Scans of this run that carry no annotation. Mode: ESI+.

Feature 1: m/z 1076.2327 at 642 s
mz,Int.
1076.229,999
1074.253,213
1073.965,36
1073.749,195
1073.262,137
1053.708,47
1053.219,56
1048.240,34
1047.719,42
793.525,23
725.497,47
725.144,34
117.091,51
87.045,46

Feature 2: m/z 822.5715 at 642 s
mz,Int.
822.567,999
821.052,172
820.906,185
820.575,649
820.239,247
819.905,222
819.587,184
803.900,135
803.558,243
803.223,189
802.895,312
785.518,128
99.082,131
87.043,200

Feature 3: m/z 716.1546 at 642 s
mz,Int.
716.156,999
714.171,205
713.980,207
713.845,184
712.982,184
712.482,172
620.761,137
533.334,125
438.286,151
283.264,144
200.123,139
177.120,167
87.041,179
81.031,158

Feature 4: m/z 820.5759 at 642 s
mz,Int.
820.579,999
818.591,793
818.240,315
816.574,255
816.532,406
814.905,229
803.924,330
803.565,293
803.224,259
802.892,826
797.563,229
795.534,289
117.089,342
87.044,579

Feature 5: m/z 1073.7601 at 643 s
mz,Int.
1073.753,999
1071.950,187
1070.760,351
1068.939,164
1054.226,401
1053.716,160
1053.219,296
1052.741,214
1034.206,160
771.966,219
321.224,187
273.181,196
261.171,160
87.043,356

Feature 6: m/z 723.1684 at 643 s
mz,Int.
723.171,999
721.502,271
720.635,333
719.492,363
685.435,848
496.331,272
305.869,242
283.263,282
233.179,229
175.135,303
117.090,214
99.078,214
87.043,409
81.031,208

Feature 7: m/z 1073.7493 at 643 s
mz,Int.
1073.758,999
1071.768,346
1071.095,185
1070.780,201
1069.767,254
1053.253,407
1052.709,169
894.704,189
822.574,169
765.507,157
744.840,214
215.165,197
200.123,443
87.044,516

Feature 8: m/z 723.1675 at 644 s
mz,Int.
723.167,999
721.512,265
685.435,845
679.473,252
447.300,285
331.219,248
283.266,259
267.178,252
233.176,398
215.145,257
175.133,304
117.093,417
87.043,783
81.031,244

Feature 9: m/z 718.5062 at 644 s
mz,Int.
716.485,274
716.149,924
715.820,999
715.484,722
525.850,142
467.315,145
466.312,192
337.104,260
287.189,163
233.175,204
175.128,140
117.090,346
87.044,163
81.030,352

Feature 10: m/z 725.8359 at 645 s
mz,Int.
725.833,999
724.254,35
724.183,124
723.843,163
723.501,121
723.167,76
706.822,61
706.486,50
706.152,39
686.443,49
685.439,90
267.179,35
117.091,51
87.043,46

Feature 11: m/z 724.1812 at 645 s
mz,Int.
724.181,762
722.508,235
685.439,999
679.462,271
525.354,271
447.290,241
438.283,227
409.268,278
389.246,233
383.253,217
233.171,215
117.092,310
115.074,263
87.042,336

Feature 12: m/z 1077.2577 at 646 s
mz,Int.
1077.252,999
1075.722,448
1075.269,74
1074.764,93
1074.260,90
1073.742,84
1073.251,96
1053.715,35
1047.744,27
737.497,22
706.494,22
389.263,33
233.177,55
87.042,53

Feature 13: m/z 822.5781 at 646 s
mz,Int.
822.573,999
821.049,109
820.915,232
820.574,275
820.240,154
819.883,95
819.583,83
803.221,91
802.892,180
737.495,81
583.891,73
229.145,58
175.132,73
87.044,109

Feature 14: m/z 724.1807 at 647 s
mz,Int.
724.179,999
686.447,382
685.436,976
679.465,486
563.379,408
447.292,337
438.293,394
325.219,511
247.831,435
233.174,335
117.090,376
99.078,394
87.044,392
81.031,378

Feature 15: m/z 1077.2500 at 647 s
mz,Int.
1077.245,999
1075.727,417
1075.274,61
1074.763,96
1074.262,164
1073.758,103
1073.257,48
1052.738,33
969.670,39
795.545,48
679.459,38
447.301,28
186.126,29
99.083,30

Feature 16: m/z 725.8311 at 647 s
mz,Int.
725.832,999
724.179,112
723.842,79
723.501,46
686.442,27
685.435,61
525.351,26
505.340,24
409.266,33
380.251,23
273.186,25
215.146,33
117.090,38
87.043,40

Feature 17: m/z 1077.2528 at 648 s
mz,Int.
1077.246,999
1075.727,338
1075.275,70
1074.789,93
1074.268,78
1073.745,108
1073.259,58
1053.215,29
1052.701,34
911.627,36
795.547,35
737.506,29
679.454,65
563.378,33

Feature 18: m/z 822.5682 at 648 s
mz,Int.
822.566,999
821.044,49
820.909,263
820.553,117
820.233,151
819.896,155
818.582,55
803.560,53
803.223,97
802.887,77
305.871,57
206.136,40
175.133,48
87.043,43

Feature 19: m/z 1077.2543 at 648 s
mz,Int.
1077.252,999
1075.724,204
1075.269,57
1074.770,78
1074.281,69
1073.745,36
1073.283,21
1073.227,21
1053.232,26
1052.726,20
854.592,26
796.553,25
737.497,28
609.970,21

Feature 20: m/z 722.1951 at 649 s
mz,Int.
685.435,689
679.462,689
621.416,668
563.375,616
525.354,736
505.337,999
496.332,715
467.307,720
447.292,986
438.290,858
389.253,801
175.130,571
117.090,957
81.031,571

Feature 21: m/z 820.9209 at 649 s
mz,Int.
820.916,999
818.532,296
818.073,203
817.549,341
817.067,206
803.202,203
786.513,245
612.416,296
525.851,203
362.261,206
337.101,317
101.095,269
99.080,371
87.047,290

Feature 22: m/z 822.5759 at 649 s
mz,Int.
822.566,999
821.066,42
820.914,224
820.583,301
820.234,75
819.900,69
819.260,48
803.559,47
803.217,40
802.894,48
496.331,53
363.914,43
186.123,40
87.046,50

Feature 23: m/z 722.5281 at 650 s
mz,Int.
679.458,618
621.422,657
563.379,450
525.347,524
505.334,560
467.809,340
447.290,634
438.286,636
409.267,535
389.252,487
331.213,388
233.174,440
117.091,999
81.030,369

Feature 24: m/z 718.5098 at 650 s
mz,Int.
679.457,658
621.422,580
563.380,577
525.358,570
505.336,594
467.308,753
447.291,857
438.293,999
409.269,773
267.180,614
175.135,874
157.119,526
117.091,952
87.044,638

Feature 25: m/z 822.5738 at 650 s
mz,Int.
822.570,999
820.918,214
820.579,228
820.236,117
819.904,50
803.557,69
803.222,47
802.884,49
612.415,45
525.349,53
505.327,49
380.248,44
305.871,60
87.045,41

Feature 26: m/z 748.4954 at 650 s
mz,Int.
746.515,117
745.505,137
745.182,173
744.836,236
744.501,196
726.838,329
726.504,278
726.164,409
725.834,935
725.497,999
677.580,136
337.105,130
309.281,147
226.950,122

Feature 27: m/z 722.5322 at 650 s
mz,Int.
718.507,445
680.467,403
679.458,459
621.416,498
563.373,470
496.329,508
467.302,421
447.291,999
438.289,439
409.266,391
389.255,401
325.219,490
175.133,659
117.091,686

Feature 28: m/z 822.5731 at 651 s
mz,Int.
822.571,999
820.922,220
820.579,197
820.230,44
819.895,40
819.622,41
803.896,37
803.565,35
803.221,46
795.535,29
525.353,37
467.311,47
409.271,34
99.080,44

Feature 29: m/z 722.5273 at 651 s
mz,Int.
621.417,613
563.375,611
525.356,721
496.331,608
467.308,598
447.293,999
438.289,939
409.268,879
389.253,781
305.872,924
247.833,653
175.132,771
117.091,540
81.032,585

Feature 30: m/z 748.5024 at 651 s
mz,Int.
748.503,124
745.504,157
745.421,87
745.185,269
744.833,335
744.485,189
726.847,149
726.504,210
726.164,663
725.831,999
725.499,994
724.813,63
676.587,73
309.287,67

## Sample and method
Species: Homo sapiens
Instrument: maXis
Material: feces
Study: Danone fermentation study
